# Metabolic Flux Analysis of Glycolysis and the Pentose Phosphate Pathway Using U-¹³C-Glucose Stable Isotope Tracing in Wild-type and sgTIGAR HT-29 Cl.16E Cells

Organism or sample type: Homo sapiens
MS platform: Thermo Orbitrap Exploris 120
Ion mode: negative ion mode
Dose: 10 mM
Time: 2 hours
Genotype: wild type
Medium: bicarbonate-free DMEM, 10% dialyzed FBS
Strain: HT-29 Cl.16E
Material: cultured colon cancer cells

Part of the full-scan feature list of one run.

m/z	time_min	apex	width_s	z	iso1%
541.081	4.15	1.2e6	3	-	-
125.007	4.15	9.3e5	4	-	-
209.004	4.15	6.0e5	2	-	-
692.991	4.15	1.7e6	6	-	-
203.074	4.15	1.7e6	2	-	-
446.982	4.15	1.6e6	4	-	-
282.976	4.15	1.5e6	3	-	-
198.976	4.15	1.8e6	4	-	-
606.892	4.15	1.2e6	3	-	-
662.062	4.15	1.0e6	3	-	-
527.991	4.15	9.2e5	2	-	-
993.084	4.16	1.1e6	3	-	-
390.034	4.16	9.8e5	9	-	-
633.067	4.16	1.7e6	3	-	-
891.025	4.16	1.6e6	2	-	-
472.037	4.16	1.5e6	2	-	-
97.784	4.16	7.0e5	11	-	-
633.001	4.17	1.8e6	8	-	-
291.007	4.17	1.5e6	6	-	-
528.985	4.17	1.4e6	6	-	-
96.757	4.17	8.3e5	7	-	-
619.020	4.18	1.5e6	5	-	-
879.546	4.18	1.3e6	4	-	-
932.528	4.18	9.3e5	3	-	-
1031.567	4.18	9.1e5	2	-	-
143.992	4.18	5.4e5	3	-	-
106.784	4.19	1.9e6	10	-	-
800.049	4.19	1.5e6	8	-	-
1020.084	4.19	1.5e6	3	-	-
455.014	4.19	1.3e6	5	-	-
76.256	4.19	9.4e5	5	-	-
137.759	4.19	7.6e5	13	-	-
106.895	4.20	6.8e5	4	-	-
158.260	4.20	7.4e5	6	-	-
117.258	4.20	6.7e5	12	-	-
201.057	4.20	1.8e6	3	-	-
1043.552	4.20	1.8e6	8	-	-
921.048	4.20	1.3e6	4	-	-
203.074	4.20	9.4e5	3	-	-
855.000	4.20	9.3e5	2	-	-
961.015	4.21	1.1e6	10	-	-
88.672	4.21	1.1e6	11	-	-
1045.055	4.21	1.0e6	2	-	-
977.693	4.21	7.4e5	3	-	-
370.011	4.22	6.3e5	1	-	-
469.051	4.22	1.6e6	4	-	-
813.014	4.22	7.7e5	1	-	-
606.894	4.23	1.2e6	5	-	-
288.008	4.23	8.5e5	2	-	-
410.987	4.24	1.4e6	19	-	-
387.004	4.24	8.8e5	2	-	-
223.013	4.25	1.1e6	4	-	-
879.073	4.25	9.4e5	6	-	-
96.757	4.25	8.0e5	4	-	-
891.025	4.26	1.9e6	5	-	-
879.546	4.26	1.1e6	1	-	-
606.885	4.26	7.3e5	8	-	-
178.761	4.26	5.6e5	9	-	-
202.074	4.27	1.2e6	12	-	-
224.026	4.27	5.9e5	2	-	-
591.024	4.28	1.0e6	4	-	-
528.984	4.28	9.8e5	2	-	-
203.074	4.28	9.3e5	4	-	-
904.009	4.29	1.7e6	14	-	-
633.001	4.29	1.3e6	5	-	-
305.042	4.29	5.8e5	3	-	-
308.031	4.29	7.1e5	7	-	-
944.509	4.30	7.1e5	5	-	-
764.037	4.30	1.7e6	2	-	-
846.040	4.30	9.6e5	2	-	-
282.976	4.30	8.4e5	5	-	-
990.023	4.30	5.2e5	3	-	-
82.003	4.30	4.0e5	1	-	-
492.990	4.31	1.7e6	5	-	-
436.025	4.31	1.7e6	2	-	-
518.028	4.31	1.5e6	2	-	-
272.019	4.31	7.2e5	2	-	-
933.029	4.31	6.5e5	3	-	-
190.016	4.31	1.9e6	2	-	-
354.022	4.31	1.6e6	2	-	-
305.012	4.32	1.9e6	5	-	-
658.000	4.32	9.3e5	14	-	-
1045.056	4.32	5.7e5	3	-	-
974.031	4.32	6.0e5	4	-	-
552.050	4.32	5.8e5	5	-	-
854.999	4.32	5.0e5	4	-	-
932.528	4.33	1.0e6	6	-	-
850.023	4.33	8.4e5	4	2	65
283.028	4.33	6.3e5	13	-	-
198.976	4.33	6.1e5	6	-	-
650.013	4.33	4.5e5	11	-	-
528.984	4.33	5.5e5	4	-	-
455.014	4.34	8.2e5	5	-	-
241.093	4.34	5.6e5	3	-	-
76.256	4.34	4.8e5	1	-	-
821.504	4.34	4.5e5	2	-	-
938.081	4.34	3.5e5	3	-	-
263.012	4.34	8.6e5	5	-	-
168.989	4.34	6.2e5	2	-	-
99.006	4.34	5.1e5	13	-	-
403.000	4.35	7.5e5	12	-	-
1015.032	4.35	7.0e5	4	-	-
76.256	4.35	5.1e5	2	-	-
1026.010	4.36	1.1e6	6	-	-
891.527	4.36	4.6e5	3	-	-
485.003	4.36	1.1e6	14	-	-
610.988	4.36	3.8e5	1	-	-
305.035	4.37	1.4e6	4	-	-
895.018	4.37	8.3e5	13	-	-
987.014	4.37	4.4e5	5	-	-
740.003	4.37	1.2e6	8	-	-
862.004	4.37	1.1e6	5	-	-
423.112	4.37	8.9e5	3	-	-
447.035	4.37	8.6e5	4	-	-
814.019	4.37	3.7e5	4	-	-
961.001	4.37	3.5e5	2	-	-
345.015	4.38	1.3e6	14	-	-
143.991	4.38	1.3e6	6	-	-
1026.511	4.38	8.3e5	2	-	-
328.984	4.38	4.2e5	8	-	-
320.997	4.38	3.5e5	3	-	-
427.019	4.38	1.4e6	14	-	-
307.997	4.38	6.1e5	4	-	-
823.007	4.38	3.3e5	4	-	-
242.080	4.38	2.3e5	2	-	-
985.510	4.38	8.5e5	2	-	-
903.507	4.38	6.7e5	5	-	-
821.504	4.38	3.9e5	4	-	-
259.091	4.38	3.8e5	2	-	-
977.021	4.38	3.7e5	9	-	-
944.007	4.39	1.3e6	2	1	23
328.045	4.39	3.9e5	5	-	-
209.004	4.39	3.7e5	2	-	-
955.988	4.39	5.6e5	7	-	-
201.057	4.39	3.7e5	1	-	-
606.889	4.39	3.6e5	3	-	-
780.502	4.39	2.9e5	4	-	-
91.223	4.39	2.2e5	6	-	-
780.001	4.40	8.0e5	8	-	-
1037.991	4.40	4.3e5	5	-	-
741.004	4.40	3.8e5	5	-	-
342.112	4.40	3.4e5	3	-	-
116.072	4.40	3.0e5	55	-	-
1000.982	4.40	2.4e5	6	-	-
390.001	4.40	7.0e5	13	-	-
249.016	4.40	4.0e5	4	-	-
141.013	4.41	1.2e6	6	-	-
387.010	4.41	5.3e5	4	-	-
493.994	4.41	2.0e5	6	-	-
634.056	4.41	1.8e5	4	-	-
149.046	4.41	3.4e5	2	-	-
693.076	4.41	2.2e5	4	-	-
231.049	4.41	2.2e5	1	-	-
112.923	4.41	2.0e5	17	-	-
100.040	4.41	2.0e5	3	-	-
410.048	4.42	5.6e5	7	-	-
956.489	4.42	4.5e5	4	-	-
902.066	4.42	2.9e5	5	-	-
920.548	4.42	2.0e5	2	-	-
492.051	4.42	9.7e5	5	-	-
130.087	4.42	4.1e5	56	-	-
387.013	4.42	4.0e5	5	-	-
1045.056	4.42	1.9e5	2	-	-
833.485	4.43	4.9e5	4	2	54
800.016	4.43	2.8e5	3	-	-
997.491	4.43	2.6e5	4	-	-
305.079	4.43	1.9e5	3	-	-
791.982	4.43	8.3e5	8	-	-
697.997	4.43	3.8e5	2	-	-
469.007	4.43	3.5e5	2	-	-
855.000	4.43	2.4e5	4	-	-
873.985	4.43	7.3e5	6	2	57
820.063	4.43	5.1e5	5	-	-
754.974	4.43	3.3e5	6	-	-
984.069	4.43	1.9e5	2	-	-
447.066	4.43	1.9e5	7	-	-
863.006	4.43	1.8e5	2	-	-
1008.970	4.44	7.2e5	8	-	-
112.052	4.44	6.5e5	32	-	-
996.989	4.44	5.9e5	5	-	-
738.060	4.44	5.8e5	5	-	-
574.054	4.44	5.5e5	6	-	-
914.986	4.44	5.4e5	8	2	58
387.043	4.44	3.8e5	4	-	-
836.976	4.44	3.3e5	7	-	-
772.997	4.44	2.9e5	5	-	-
201.025	4.44	1.3e6	9	-	-
656.057	4.44	6.3e5	6	-	-
792.483	4.44	3.3e5	5	-	-
968.470	4.44	2.0e5	6	-	-
335.148	4.44	2.0e5	3	-	-
692.991	4.44	1.8e5	5	-	-
552.022	4.44	1.8e5	4	-	-
114.056	4.45	3.5e5	14	-	-
799.969	4.45	2.1e5	3	-	-
1021.453	4.45	2.0e5	4	-	-
305.012	4.46	3.8e5	4	-	-
203.023	4.46	3.1e5	7	-	-
979.949	4.46	3.1e5	4	2	64
813.015	4.46	1.2e6	14	-	-
844.964	4.46	6.2e5	5	-	-
472.004	4.46	5.4e5	6	-	-
718.013	4.46	4.6e5	5	-	-
305.014	4.46	4.0e5	1	-	-
938.948	4.46	3.8e5	3	-	-
751.482	4.46	2.7e5	6	-	-
963.974	4.46	2.1e5	3	-	-
763.462	4.46	2.1e5	3	-	-
792.985	4.46	1.8e5	2	-	-
926.967	4.47	7.9e5	6	1	26
554.007	4.47	6.0e5	3	-	-
636.010	4.47	5.2e5	5	1	26
1020.950	4.47	3.5e5	4	-	-
860.995	4.47	3.3e5	4	-	-
672.970	4.47	3.3e5	8	-	-
696.989	4.47	3.2e5	5	-	-
881.971	4.47	2.7e5	2	-	-
918.980	4.47	2.7e5	8	-	-
529.070	4.47	2.1e5	6	-	-
235.974	4.47	2.0e5	8	-	-
201.026	4.47	1.2e6	11	-	-
832.983	4.47	7.0e5	11	1	22
967.968	4.47	4.8e5	8	-	-
885.965	4.47	4.2e5	5	2	56
927.468	4.47	2.4e5	6	2	89
750.980	4.47	5.8e5	5	-	-
778.992	4.47	3.7e5	8	-	-
590.968	4.47	2.0e5	6	-	-
614.986	4.47	1.9e5	6	-	-
223.028	4.48	4.4e5	3	-	-
710.480	4.48	2.2e5	2	-	-
897.946	4.48	2.2e5	4	-	-
938.081	4.48	1.8e5	3	-	-
143.991	4.48	1.6e6	2	-	-
803.962	4.49	3.6e5	5	2	53
1032.931	4.49	1.8e5	5	-	-
225.994	4.49	7.5e5	4	-	-
709.979	4.49	3.4e5	5	-	-
762.961	4.50	3.4e5	2	1	29
161.046	4.50	2.4e5	3	-	-
443.141	4.50	2.2e5	3	-	-
815.943	4.50	2.0e5	3	-	-
143.991	4.51	1.5e6	2	-	-
812.052	4.51	3.0e5	2	1	27
484.040	4.52	1.7e6	2	1	14
566.043	4.52	1.7e6	2	1	17
648.046	4.52	1.2e6	2	1	23
119.017	4.52	1.0e6	3	-	-
730.049	4.52	8.1e5	2	1	18
754.010	4.52	6.0e5	2	1	18
76.031	4.52	5.7e5	1	-	-
672.007	4.52	5.0e5	2	1	21
836.014	4.52	4.8e5	2	1	23
918.017	4.52	3.1e5	2	-	-
590.004	4.52	2.5e5	2	-	-
141.022	4.52	2.3e5	4	-	-
498.056	4.52	2.1e5	2	-	-
335.148	4.52	2.0e5	4	-	-
238.031	4.52	1.3e6	2	1	6
159.002	4.52	9.6e5	1	-	-
196.994	4.52	3.2e5	2	-	-
334.050	4.52	2.8e5	3	-	-
745.060	4.52	2.4e5	2	-	-
641.090	4.52	1.9e5	5	-	-
687.018	4.52	3.2e5	2	-	-
416.053	4.52	3.1e5	2	1	16
112.986	4.52	3.1e5	18	-	-
851.025	4.52	2.2e5	2	-	-
417.048	4.53	7.6e5	2	1	11
581.054	4.53	6.4e5	2	1	16
499.051	4.53	6.0e5	2	-	-
663.057	4.53	5.5e5	2	1	19
769.021	4.53	3.3e5	2	-	-
253.042	4.53	2.9e5	2	-	-
85.029	4.53	2.0e5	7	-	-
128.035	4.53	8.2e5	1	-	-
335.045	4.53	6.3e5	2	-	-
261.053	4.53	5.0e5	2	1	17
229.081	4.53	4.0e5	2	-	-
432.059	4.53	2.9e5	2	-	-
678.068	4.53	2.6e5	2	-	-
784.033	4.53	2.3e5	2	-	-
760.071	4.53	2.1e5	2	-	-
514.062	4.53	2.1e5	2	-	-
222.030	4.53	1.8e5	2	-	-
185.054	4.54	1.7e6	2	1	7
221.031	4.54	1.7e6	2	1	7
203.029	4.54	1.4e6	4	-	-
196.994	4.54	1.3e6	2	-	-
178.984	4.54	6.9e5	2	-	-
134.047	4.54	4.0e5	25	-	-
259.091	4.54	3.8e5	4	-	-
596.065	4.54	2.9e5	2	-	-
92.034	4.54	2.0e5	6	-	-
605.015	4.54	1.8e5	2	-	-
170.043	4.54	1.2e6	3	1	13
146.966	4.54	9.7e5	4	-	-
172.958	4.54	6.2e5	2	-	-
124.007	4.54	2.7e5	3	-	-
280.029	4.54	2.5e5	2	-	-
292.065	4.54	2.5e5	2	-	-
183.061	4.54	2.4e5	3	-	-
130.051	4.54	2.3e5	11	-	-
431.064	4.54	2.1e5	2	-	-
342.057	4.54	2.0e5	1	-	-
72.009	4.54	1.8e5	6	-	-
165.040	4.55	1.8e6	3	1	5
251.063	4.55	1.4e6	2	-	-
154.947	4.55	8.4e5	2	-	-
251.076	4.55	8.3e5	2	-	-
293.004	4.55	4.5e5	3	-	-
179.056	4.55	4.3e5	4	-	-
75.009	4.55	4.3e5	4	-	-
248.053	4.55	3.5e5	2	-	-
152.996	4.55	3.4e5	2	-	-
173.018	4.55	3.2e5	2	-	-
298.130	4.55	2.5e5	4	-	-
199.070	4.55	2.0e5	2	-	-
327.046	4.55	1.9e5	2	-	-
211.001	4.55	1.8e6	3	1	8
406.082	4.55	3.6e5	2	-	-
83.025	4.55	3.6e5	9	-	-
177.040	4.55	3.1e5	4	-	-
570.088	4.55	3.1e5	2	-	-
413.094	4.55	2.7e5	1	-	-
243.073	4.55	2.4e5	2	-	-
200.068	4.55	2.1e5	2	-	-
652.091	4.55	2.0e5	2	-	-
346.061	4.55	2.0e5	2	-	-
224.065	4.55	2.0e5	1	-	-
592.070	4.55	1.8e5	2	-	-
487.178	4.56	7.3e5	3	-	-
257.076	4.56	5.6e5	2	-	-
295.102	4.56	4.9e5	4	-	-
332.090	4.56	4.5e5	2	-	-
428.064	4.56	3.4e5	2	-	-
488.085	4.56	3.2e5	2	-	-
510.067	4.56	2.9e5	1	-	-
298.102	4.56	2.7e5	1	-	-
324.079	4.56	2.6e5	2	-	-
246.013	4.56	2.6e5	1	-	-
410.127	4.56	2.1e5	2	-	-
139.043	4.56	1.9e5	4	-	-
149.075	4.56	5.2e5	1	-	-
363.102	4.56	4.8e5	4	-	-
85.004	4.56	4.8e5	7	-	-
231.037	4.56	4.4e5	4	-	-
303.081	4.56	4.0e5	2	-	-
499.218	4.56	3.4e5	4	-	-
656.136	4.56	2.6e5	2	-	-
281.037	4.56	2.5e5	3	-	-
369.122	4.56	2.4e5	2	-	-
89.044	4.56	2.3e5	3	-	-
233.050	4.56	2.2e5	2	-	-
574.133	4.56	2.0e5	3	-	-
243.060	4.56	2.0e5	3	-	-
492.130	4.56	1.9e5	2	-	-
72.993	4.56	1.8e5	3	-	-
142.020	4.57	1.3e6	6	-	-
101.072	4.57	1.1e6	1	-	-
212.029	4.57	6.8e5	5	-	-
203.020	4.57	6.6e5	4	-	-
269.088	4.57	3.1e5	2	-	-
357.077	4.57	2.4e5	3	-	-
131.065	4.57	2.2e5	3	-	-
99.056	4.57	2.2e5	3	-	-
78.279	4.57	2.1e5	2	-	-
129.056	4.57	2.0e5	4	-	-
395.116	4.57	1.8e6	3	1	14
317.126	4.57	9.1e5	3	-	-
329.087	4.57	5.6e5	4	-	-
335.095	4.57	4.4e5	3	-	-
379.052	4.57	2.1e5	2	-	-
314.110	4.57	1.4e6	3	-	-
477.119	4.57	1.2e6	3	1	17
146.059	4.57	1.2e6	3	-	-
84.045	4.57	8.5e5	2	-	-
125.036	4.57	5.7e5	4	-	-
318.130	4.57	4.7e5	2	-	-
417.098	4.57	3.2e5	4	-	-
563.167	4.58	1.1e6	2	1	26
649.215	4.58	8.9e5	2	1	27
731.218	4.58	7.0e5	2	1	28
813.222	4.58	4.8e5	2	1	38
809.177	4.58	4.5e5	3	-	-
817.266	4.58	3.8e5	2	-	-
82.030	4.58	3.0e5	3	-	-
899.269	4.58	2.5e5	2	-	-
671.197	4.58	2.5e5	1	-	-
667.152	4.58	2.4e5	2	-	-
753.200	4.58	2.0e5	2	-	-
130.061	4.58	2.0e5	3	-	-
981.271	4.58	1.8e5	2	-	-
101.072	4.58	1.2e6	2	-	-
645.170	4.58	8.7e5	3	1	21
149.075	4.58	6.3e5	2	-	-
895.224	4.58	3.4e5	2	-	-
503.146	4.58	3.2e5	2	-	-
110.044	4.58	3.1e5	3	-	-
585.149	4.58	2.7e5	3	-	-
